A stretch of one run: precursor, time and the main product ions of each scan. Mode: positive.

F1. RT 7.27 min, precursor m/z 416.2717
dominant (above 30% of base peak) | 416.2739
minor (below 10%) | 146.0868; 156.1407; 188.1269; 215.1899; 254.1061; 306.1923; 330.1724; 377.2254; 395.1528

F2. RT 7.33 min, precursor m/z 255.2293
dominant (above 30% of base peak) | 139.1094; 163.1447; 219.2108; 237.2189; 255.2274
intermediate (10-30%) | 107.0849; 135.1185; 149.1279; 167.1398; 195.1661

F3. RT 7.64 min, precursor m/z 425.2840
dominant (above 30% of base peak) | 425.2859
intermediate (10-30%) | 423.2831; 423.7823
minor (below 10%) | 152.1206; 189.1600; 275.1425; 307.1958; 384.1823; 402.9646; 421.9565

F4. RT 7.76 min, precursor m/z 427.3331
dominant (above 30% of base peak) | 427.3395
intermediate (10-30%) | 425.2893
minor (below 10%) | 147.1112; 213.1109; 267.2146; 295.2321; 322.3114; 383.2999; 385.2476; 411.3267

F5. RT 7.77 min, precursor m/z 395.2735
dominant (above 30% of base peak) | 395.2778
minor (below 10%) | 97.1013; 149.1023; 224.1366; 274.1772; 288.2604; 334.8768; 352.2691; 380.3058; 393.2058

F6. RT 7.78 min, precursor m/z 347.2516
dominant (above 30% of base peak) | 347.2562
intermediate (10-30%) | 306.2802; 308.2653
minor (below 10%) | 84.0897; 89.0802; 139.1569; 147.1210; 307.2493; 318.9583; 327.2902

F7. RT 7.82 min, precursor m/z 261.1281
dominant (above 30% of base peak) | 261.1319
intermediate (10-30%) | 225.1656
minor (below 10%) | 195.1026; 223.1424

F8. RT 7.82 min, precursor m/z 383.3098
dominant (above 30% of base peak) | 383.3123
intermediate (10-30%) | 338.3381
minor (below 10%) | 76.0392; 135.1178; 207.2251; 266.2404; 332.2086; 339.3421; 367.3346; 381.2977

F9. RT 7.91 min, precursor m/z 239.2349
dominant (above 30% of base peak) | 85.0973; 95.0835; 97.1067; 98.1056; 99.1175; 113.1313; 123.1121; 125.1276; 153.1631; 222.2209

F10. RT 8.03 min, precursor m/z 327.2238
dominant (above 30% of base peak) | 327.2284
intermediate (10-30%) | 85.0981; 100.1268; 114.0886; 267.1661; 284.2592; 284.3027; 285.2667
minor (below 10%) | 128.1040; 137.1284

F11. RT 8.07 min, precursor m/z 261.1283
dominant (above 30% of base peak) | 261.1303
minor (below 10%) | 97.0980; 216.2594; 221.1452; 222.1797; 259.1526; 259.1815

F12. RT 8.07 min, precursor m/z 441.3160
dominant (above 30% of base peak) | 441.3195
intermediate (10-30%) | 439.3289
minor (below 10%) | 115.0770; 129.0924; 172.0914; 202.1645; 335.3124; 371.2687; 438.7884; 439.4028

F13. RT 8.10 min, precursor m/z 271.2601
dominant (above 30% of base peak) | 153.1265; 271.2623
intermediate (10-30%) | 89.0632; 103.0698; 139.1144; 159.1320; 190.0005; 202.1849; 215.1960; 268.2639

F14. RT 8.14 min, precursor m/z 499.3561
dominant (above 30% of base peak) | 159.0611; 339.2880; 381.2729; 382.2776; 496.3298; 497.3580
intermediate (10-30%) | 125.0968; 150.1318; 175.0969; 362.9435

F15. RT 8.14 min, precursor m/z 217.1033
dominant (above 30% of base peak) | 217.1036
intermediate (10-30%) | 158.9655; 175.1338; 185.1255
minor (below 10%) | 157.2021; 171.0465; 173.1351; 195.1413

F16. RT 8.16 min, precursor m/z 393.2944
dominant (above 30% of base peak) | 393.2985
intermediate (10-30%) | 111.0459; 123.0781; 159.1142; 258.2376; 310.3085; 325.2007; 327.2238; 391.1946; 391.2458

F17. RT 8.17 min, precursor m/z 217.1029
dominant (above 30% of base peak) | 217.1040
minor (below 10%) | 95.0876

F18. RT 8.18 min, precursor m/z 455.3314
dominant (above 30% of base peak) | 455.3365
minor (below 10%) | 95.0819; 173.0043; 187.1539; 209.0971; 215.1388; 385.2621; 395.3274; 452.8076; 453.3383

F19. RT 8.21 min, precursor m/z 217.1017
dominant (above 30% of base peak) | 217.1048
intermediate (10-30%) | 85.0982; 193.9560
minor (below 10%) | 80.9493; 82.9437; 91.0121

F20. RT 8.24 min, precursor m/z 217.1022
dominant (above 30% of base peak) | 217.1021
intermediate (10-30%) | 194.1360; 201.9328
minor (below 10%) | 80.9474; 135.0481

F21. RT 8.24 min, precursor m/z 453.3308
dominant (above 30% of base peak) | 453.3330
intermediate (10-30%) | 114.0610; 178.1171; 267.1596; 279.0819; 381.2873; 385.2204; 419.2385; 423.3029; 451.3398

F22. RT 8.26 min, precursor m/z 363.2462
dominant (above 30% of base peak) | 226.9495; 363.2474
intermediate (10-30%) | 99.1217; 149.0247; 158.9643; 247.1369; 251.1228; 253.1301; 277.2565; 361.2614

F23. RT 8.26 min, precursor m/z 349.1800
dominant (above 30% of base peak) | 349.1838
intermediate (10-30%) | 235.2168; 306.2482
minor (below 10%) | 138.1418; 177.1676; 281.9154; 307.2730; 321.3148; 347.1842; 347.2435

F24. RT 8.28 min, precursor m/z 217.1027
dominant (above 30% of base peak) | 217.1044
intermediate (10-30%) | 90.9796; 143.1095; 203.9542
minor (below 10%) | 176.9554; 189.0970

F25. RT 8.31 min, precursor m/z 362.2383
dominant (above 30% of base peak) | 362.2401
intermediate (10-30%) | 149.0240; 226.9511
minor (below 10%) | 137.1306; 221.1366; 229.0701; 278.0886; 342.3134; 360.2901; 360.3241

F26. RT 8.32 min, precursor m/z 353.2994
dominant (above 30% of base peak) | 353.3024
minor (below 10%) | 115.0729; 259.2429; 313.1830; 314.2899; 332.3134; 333.1954; 350.9732; 351.2099; 351.3402

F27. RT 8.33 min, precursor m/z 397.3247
dominant (above 30% of base peak) | 397.3284
minor (below 10%) | 140.0336; 225.1741; 248.0232; 327.2201; 329.2473; 351.1857; 352.3653; 353.2887; 357.2914

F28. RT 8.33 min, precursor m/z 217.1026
dominant (above 30% of base peak) | 217.1033
intermediate (10-30%) | 80.9439; 193.9531
minor (below 10%) | 111.0774; 173.2162; 174.9230

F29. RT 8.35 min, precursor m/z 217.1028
dominant (above 30% of base peak) | 217.1041
intermediate (10-30%) | 90.9754
minor (below 10%) | 80.9475; 119.0805; 158.9637

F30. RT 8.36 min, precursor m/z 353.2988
dominant (above 30% of base peak) | 123.1146; 158.9688; 317.2077; 331.3060; 337.2951; 351.1881; 351.2307; 351.3481
intermediate (10-30%) | 216.9161; 296.2758

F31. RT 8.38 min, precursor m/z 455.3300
dominant (above 30% of base peak) | 455.3338
minor (below 10%) | 133.0851; 187.9391; 201.1310; 201.1677; 301.1438; 316.8539; 387.2574; 387.3083; 413.2526

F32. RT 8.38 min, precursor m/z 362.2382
dominant (above 30% of base peak) | 226.9492; 362.2432
intermediate (10-30%) | 90.9774; 158.9631; 342.3108
minor (below 10%) | 301.2195; 321.2335; 344.1249; 359.7492; 360.3195

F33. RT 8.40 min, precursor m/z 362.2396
dominant (above 30% of base peak) | 362.2411
intermediate (10-30%) | 226.9520
minor (below 10%) | 90.9760; 97.0638; 158.9588; 163.0675; 294.9447; 332.1320; 341.7397; 345.0885

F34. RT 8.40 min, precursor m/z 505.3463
dominant (above 30% of base peak) | 502.8466; 505.3503
intermediate (10-30%) | 150.1293; 253.1523; 391.2422; 437.2858; 463.0456; 488.3456; 502.3460; 503.3485

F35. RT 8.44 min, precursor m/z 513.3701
dominant (above 30% of base peak) | 513.3739
minor (below 10%) | 133.0616; 173.1536; 214.1587; 226.9433; 280.2564; 284.2554; 510.4474; 510.8521; 511.3635

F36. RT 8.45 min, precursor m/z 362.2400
dominant (above 30% of base peak) | 226.9468; 362.2416
intermediate (10-30%) | 90.9737; 91.9789
minor (below 10%) | 80.9473; 158.9608; 226.9871; 243.1231; 319.1310; 343.3080

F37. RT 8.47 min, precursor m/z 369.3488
dominant (above 30% of base peak) | 161.1315; 369.3502
intermediate (10-30%) | 107.0844; 109.1018; 111.0451; 129.0528; 147.1169; 245.2299; 259.2391; 273.2566

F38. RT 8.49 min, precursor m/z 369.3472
dominant (above 30% of base peak) | 95.0834; 329.2415; 369.3493
intermediate (10-30%) | 119.0854; 129.0535; 147.1152; 149.1337; 161.1355; 175.1437; 217.1929

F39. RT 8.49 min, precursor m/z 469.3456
dominant (above 30% of base peak) | 469.3497
minor (below 10%) | 114.8956; 158.9608; 217.0974; 257.1956; 270.2390; 331.2650; 377.3254; 402.2257; 467.8066

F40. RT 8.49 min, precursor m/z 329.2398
dominant (above 30% of base peak) | 329.2422
intermediate (10-30%) | 198.2251; 261.1237; 268.2697; 286.2876; 287.2786; 289.1521; 300.1553; 301.9337; 327.1160

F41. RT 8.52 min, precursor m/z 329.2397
dominant (above 30% of base peak) | 289.1479; 307.1626; 329.2431
intermediate (10-30%) | 137.1330; 137.9008; 233.0941; 267.2637; 286.2794; 287.1387; 310.3014

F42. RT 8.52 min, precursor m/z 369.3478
dominant (above 30% of base peak) | 96.0877; 109.0988; 129.0496; 135.1175; 176.1517; 187.1645; 329.2510; 330.2443; 350.2798; 369.3492

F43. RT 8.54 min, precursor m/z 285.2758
dominant (above 30% of base peak) | 103.0737; 125.0878; 145.1166; 169.1929; 187.1673; 217.0977; 218.9167; 273.1920

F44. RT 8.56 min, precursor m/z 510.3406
dominant (above 30% of base peak) | 510.3444
intermediate (10-30%) | 507.3634
minor (below 10%) | 93.0703; 123.0548; 373.7275; 441.3357; 444.2715; 445.3712; 448.4131; 508.3695

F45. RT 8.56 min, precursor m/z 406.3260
dominant (above 30% of base peak) | 360.3219; 406.3292
intermediate (10-30%) | 169.1022; 278.3044; 341.2427; 349.1818
minor (below 10%) | 133.1031; 162.0903; 165.9338; 365.1512

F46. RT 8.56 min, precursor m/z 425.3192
dominant (above 30% of base peak) | 425.3248
minor (below 10%) | 123.1189; 125.0592; 143.0691; 143.0881; 184.8924; 205.1926; 252.2092; 301.2082; 423.3112

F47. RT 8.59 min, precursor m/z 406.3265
dominant (above 30% of base peak) | 360.3249; 406.3288
intermediate (10-30%) | 361.3091
minor (below 10%) | 163.1462; 182.0405; 358.3153; 360.1788; 362.3388; 382.8708; 404.2952

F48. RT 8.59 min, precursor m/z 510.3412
dominant (above 30% of base peak) | 507.3703; 510.3454
intermediate (10-30%) | 441.3354; 508.3723
minor (below 10%) | 124.0504; 150.1341; 195.1356; 285.2426; 377.3376; 508.6648

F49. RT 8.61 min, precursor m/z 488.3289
dominant (above 30% of base peak) | 216.9195; 488.3309
intermediate (10-30%) | 226.9612; 452.3088; 456.2878
minor (below 10%) | 150.1320; 335.2302; 351.2911; 455.7777; 486.2773

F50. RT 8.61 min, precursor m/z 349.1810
dominant (above 30% of base peak) | 349.1838
intermediate (10-30%) | 111.1176; 112.0721; 121.1069; 151.0259; 280.2577; 307.2807; 321.3156; 326.3296; 347.1776

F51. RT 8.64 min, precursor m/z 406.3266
dominant (above 30% of base peak) | 406.3266
intermediate (10-30%) | 87.0463; 149.0488; 177.1600; 195.1194; 294.9622; 348.3243; 360.3285; 367.1783
minor (below 10%) | 174.9892

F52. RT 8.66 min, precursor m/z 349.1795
dominant (above 30% of base peak) | 349.1833
minor (below 10%) | 150.1390; 151.0964; 155.1352; 224.1241; 252.2265; 302.2524; 304.1377; 321.3076; 347.2938

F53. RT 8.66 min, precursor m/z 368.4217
dominant (above 30% of base peak) | 368.4240
minor (below 10%) | 129.0542; 135.1152; 148.1230; 161.1316; 217.1975; 234.2379; 259.1948; 329.2510; 366.1218

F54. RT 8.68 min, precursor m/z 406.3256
dominant (above 30% of base peak) | 406.3276
intermediate (10-30%) | 133.1031; 185.9196; 360.3238; 360.3866; 361.3330
minor (below 10%) | 244.2171; 272.9519; 404.2206

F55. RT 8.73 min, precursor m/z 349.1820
dominant (above 30% of base peak) | 349.1836
minor (below 10%) | 123.1145; 132.9883; 223.2043; 269.2129; 307.2414; 310.2348; 325.8505; 331.2907; 347.2836

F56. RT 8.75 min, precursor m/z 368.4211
dominant (above 30% of base peak) | 368.4253
intermediate (10-30%) | 135.1174
minor (below 10%) | 77.9761; 83.0835; 124.1173; 147.0680; 161.1320; 184.8932; 215.1761; 233.2680

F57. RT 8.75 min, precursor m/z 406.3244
dominant (above 30% of base peak) | 406.3297
minor (below 10%) | 204.1883; 260.2413; 279.1728; 283.1440; 336.9233; 360.3212; 361.3178; 362.3362; 404.3180

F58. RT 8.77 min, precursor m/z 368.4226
dominant (above 30% of base peak) | 119.0853; 135.1136; 195.1060; 202.1659; 234.8883; 248.2627; 272.3157; 320.8670; 325.3459; 352.3296

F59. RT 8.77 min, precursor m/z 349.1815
dominant (above 30% of base peak) | 349.1830
intermediate (10-30%) | 100.0755; 123.1217; 321.3158
minor (below 10%) | 97.0995; 217.9324; 297.0963; 318.1597; 347.1969; 347.2414

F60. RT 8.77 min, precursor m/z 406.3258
dominant (above 30% of base peak) | 406.3306
intermediate (10-30%) | 111.0779; 200.9565; 203.0583; 266.2185; 268.9695; 341.1748; 360.3251; 361.3391; 375.3280

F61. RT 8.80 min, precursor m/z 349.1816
dominant (above 30% of base peak) | 349.1838
minor (below 10%) | 90.9720; 97.0970; 149.1284; 165.1579; 168.1330; 211.1363; 305.2142; 321.3172; 333.2095

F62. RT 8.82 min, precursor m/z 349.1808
dominant (above 30% of base peak) | 349.1824
minor (below 10%) | 109.1017; 111.0834; 135.1219; 283.0519; 290.8837; 304.2133; 321.3212; 333.3145; 347.3391

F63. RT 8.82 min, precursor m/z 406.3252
dominant (above 30% of base peak) | 360.3236; 406.3287
intermediate (10-30%) | 127.1415; 226.9511; 304.7585; 309.1345; 338.3440; 361.3313; 367.1576; 393.3539

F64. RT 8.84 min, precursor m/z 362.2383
dominant (above 30% of base peak) | 226.9530; 362.2435
intermediate (10-30%) | 90.9763; 158.9646; 360.3224
minor (below 10%) | 164.8694; 296.7694; 315.1129; 319.2102; 349.8298

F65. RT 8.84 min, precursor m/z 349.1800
dominant (above 30% of base peak) | 349.1841
minor (below 10%) | 114.0846; 125.0990; 177.1598; 184.1709; 205.1188; 233.1034; 238.9033; 239.1218; 304.2664

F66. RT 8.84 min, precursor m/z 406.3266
dominant (above 30% of base peak) | 406.3297
intermediate (10-30%) | 185.8927; 200.9467; 226.9488; 239.1464; 325.2514; 360.3170; 361.1884; 403.1973; 404.1130

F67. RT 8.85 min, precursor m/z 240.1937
dominant (above 30% of base peak) | 240.1962
intermediate (10-30%) | 105.0350; 111.1174; 128.1087; 146.9108; 152.1062; 181.1637; 222.1889
minor (below 10%) | 81.9750; 119.1023

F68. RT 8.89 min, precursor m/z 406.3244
dominant (above 30% of base peak) | 406.3302
intermediate (10-30%) | 80.9494; 127.1502; 135.0045; 360.2853; 360.3222; 361.3239; 404.2414; 404.3228
minor (below 10%) | 303.2573

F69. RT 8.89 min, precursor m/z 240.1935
dominant (above 30% of base peak) | 90.9780; 125.1058; 129.9854; 133.0965; 142.1260; 158.9640; 181.1583; 182.1617; 196.1103; 226.1253

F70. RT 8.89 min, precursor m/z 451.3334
dominant (above 30% of base peak) | 90.9734; 107.9701; 244.2519; 304.1660; 347.0773; 374.8875; 382.3078; 413.2701; 414.8379; 436.3423

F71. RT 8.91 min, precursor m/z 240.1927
dominant (above 30% of base peak) | 240.1963
intermediate (10-30%) | 112.9394; 124.1103; 125.0993; 181.1555; 222.1946
minor (below 10%) | 86.0962

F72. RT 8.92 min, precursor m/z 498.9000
dominant (above 30% of base peak) | 158.9646; 226.9521; 497.3804
intermediate (10-30%) | 90.9773; 196.1434; 217.1823; 227.9512; 289.2540; 294.9685; 331.2185

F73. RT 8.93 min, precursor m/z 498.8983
dominant (above 30% of base peak) | 158.9625; 226.9508; 362.9263; 497.3770
intermediate (10-30%) | 90.9737; 304.9815; 359.8728; 429.2930; 430.9120; 497.3095

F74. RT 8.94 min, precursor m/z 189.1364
dominant (above 30% of base peak) | 189.1376
intermediate (10-30%) | 90.9721; 106.9033; 108.9273; 147.9303; 149.1164; 159.9915
minor (below 10%) | 160.0595; 164.9764

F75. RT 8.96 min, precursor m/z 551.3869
dominant (above 30% of base peak) | 142.9368; 551.3925
intermediate (10-30%) | 511.2780; 549.4559
minor (below 10%) | 128.0139; 239.1329; 294.9308; 512.2805; 548.4636; 549.4393

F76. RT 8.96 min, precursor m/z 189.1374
dominant (above 30% of base peak) | 189.1380
intermediate (10-30%) | 80.9456; 146.9540; 147.9279; 149.9310
minor (below 10%) | 165.9314; 174.1105

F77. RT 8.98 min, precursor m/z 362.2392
dominant (above 30% of base peak) | 226.9516; 362.2431
intermediate (10-30%) | 90.9763; 158.9638; 360.3354
minor (below 10%) | 159.9767; 228.9621; 230.0566; 295.0918; 360.1868

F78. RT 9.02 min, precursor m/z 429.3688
dominant (above 30% of base peak) | 226.9521; 429.3735
intermediate (10-30%) | 90.9758; 411.3577; 427.2917
minor (below 10%) | 158.9646; 171.1192; 175.1130; 185.1334; 265.1984

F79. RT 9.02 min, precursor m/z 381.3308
dominant (above 30% of base peak) | 381.3329
intermediate (10-30%) | 338.3484
minor (below 10%) | 90.9759; 167.1050; 175.9615; 226.9485; 243.9434; 312.1764; 323.3299; 324.3291

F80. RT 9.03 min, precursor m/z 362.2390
dominant (above 30% of base peak) | 362.2415
intermediate (10-30%) | 158.9638; 226.9489
minor (below 10%) | 90.9766; 226.8286; 252.8830; 270.3145; 275.0734; 321.0685; 360.3237

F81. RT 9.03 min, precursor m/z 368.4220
dominant (above 30% of base peak) | 368.4238
minor (below 10%) | 128.1018; 184.8898; 222.1114; 232.8904; 312.2784; 322.3250; 328.0818; 346.8391; 348.1636

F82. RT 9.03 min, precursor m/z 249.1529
dominant (above 30% of base peak) | 249.1545
intermediate (10-30%) | 246.9961
minor (below 10%) | 165.0915

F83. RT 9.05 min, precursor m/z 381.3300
dominant (above 30% of base peak) | 381.3330
intermediate (10-30%) | 106.9485; 114.0886; 129.9895; 227.9509; 322.3098; 330.7366; 338.3329; 340.3536; 379.2753

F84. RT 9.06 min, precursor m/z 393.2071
dominant (above 30% of base peak) | 393.2081
intermediate (10-30%) | 119.0043; 137.1260; 158.9585; 186.9875; 281.1971; 309.2505; 391.3086
minor (below 10%) | 149.1358; 327.2243

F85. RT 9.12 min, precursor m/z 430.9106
dominant (above 30% of base peak) | 158.9617; 226.9510
intermediate (10-30%) | 157.1019; 197.1282; 221.2340; 249.1524; 293.8786; 311.2888; 338.3442; 429.3689

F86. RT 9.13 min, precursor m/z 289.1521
dominant (above 30% of base peak) | 80.9455; 82.9381; 184.8950; 233.0876; 287.1384

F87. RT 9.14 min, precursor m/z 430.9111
dominant (above 30% of base peak) | 158.9640; 226.9526
intermediate (10-30%) | 90.9765; 216.9217; 227.9480; 323.2762; 396.3642; 429.1209; 429.3129; 429.3801

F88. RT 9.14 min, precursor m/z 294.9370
dominant (above 30% of base peak) | 90.9758; 158.9656; 226.9528
intermediate (10-30%) | 81.0674; 92.9801; 135.1129; 151.0743; 159.9714; 229.9536; 241.2805

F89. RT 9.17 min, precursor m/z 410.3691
dominant (above 30% of base peak) | 410.3746
intermediate (10-30%) | 212.1988; 216.9345; 249.2262; 337.2817; 339.3375; 348.3303; 376.3196; 378.3258; 408.3382

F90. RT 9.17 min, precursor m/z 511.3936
dominant (above 30% of base peak) | 441.3013; 442.2982; 511.4003
intermediate (10-30%) | 142.9400; 227.2015; 237.2151; 244.9154; 265.9619; 270.1915; 508.8510

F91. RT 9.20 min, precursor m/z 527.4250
dominant (above 30% of base peak) | 527.4322
intermediate (10-30%) | 201.0810; 273.1641; 310.9068; 359.1808; 457.3187; 479.4000; 494.3569; 524.4768; 525.4119

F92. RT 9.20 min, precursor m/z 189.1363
dominant (above 30% of base peak) | 189.1398
intermediate (10-30%) | 106.9019; 147.9265; 147.9628; 148.9303; 148.9473; 149.1230; 149.9341; 165.9452

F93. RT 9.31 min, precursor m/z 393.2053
dominant (above 30% of base peak) | 393.2054
intermediate (10-30%) | 113.1299; 149.0194; 158.9713; 208.1570; 226.9487; 255.9243; 369.0984; 391.2056; 391.3170

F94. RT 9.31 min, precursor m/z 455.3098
dominant (above 30% of base peak) | 453.3436; 455.3119
intermediate (10-30%) | 184.8846; 300.1595; 322.1574; 323.1548; 397.3836; 413.2687; 452.8074; 453.3948

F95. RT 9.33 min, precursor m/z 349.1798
dominant (above 30% of base peak) | 349.1830
minor (below 10%) | 95.0875; 106.9485; 144.8577; 151.1428; 185.1550; 210.1917; 304.2542; 347.1393; 347.2394

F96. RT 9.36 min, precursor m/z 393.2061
dominant (above 30% of base peak) | 393.2102
intermediate (10-30%) | 90.9720; 149.1284; 158.9607; 218.9488; 226.9545; 236.1421; 306.2859; 333.2167
minor (below 10%) | 335.1777

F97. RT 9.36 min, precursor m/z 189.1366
dominant (above 30% of base peak) | 189.1378
intermediate (10-30%) | 108.9064; 147.9306; 164.9072; 164.9635; 167.1022

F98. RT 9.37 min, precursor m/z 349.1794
dominant (above 30% of base peak) | 349.1835
minor (below 10%) | 142.1257; 177.1597; 217.0304; 263.0800; 273.1329; 287.0952; 307.2604; 308.1074; 321.3168

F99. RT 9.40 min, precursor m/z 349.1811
dominant (above 30% of base peak) | 349.1842
minor (below 10%) | 122.0899; 127.1104; 141.1262; 151.1454; 207.2105; 254.1190; 292.1791; 308.8869; 319.1389

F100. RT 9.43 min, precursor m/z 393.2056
dominant (above 30% of base peak) | 393.2086
intermediate (10-30%) | 187.1425; 211.9553; 226.9451; 296.3058; 323.1505; 325.2001; 327.2167; 391.1507; 391.3121

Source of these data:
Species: Homo sapiens
Acquired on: maXis
Study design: Molecular traces left on hands and phones were sampled from volunteers, repeated 4 months after a first collection. The study asks how stable personal skin and lifestyle chemistry is on hands and phones over time.
Material: hand skin swab
Extract: ethanol-water (1:1)
Method: maXis Impact, ESI positive
Time: 4 months after first collection (Time2)
Study: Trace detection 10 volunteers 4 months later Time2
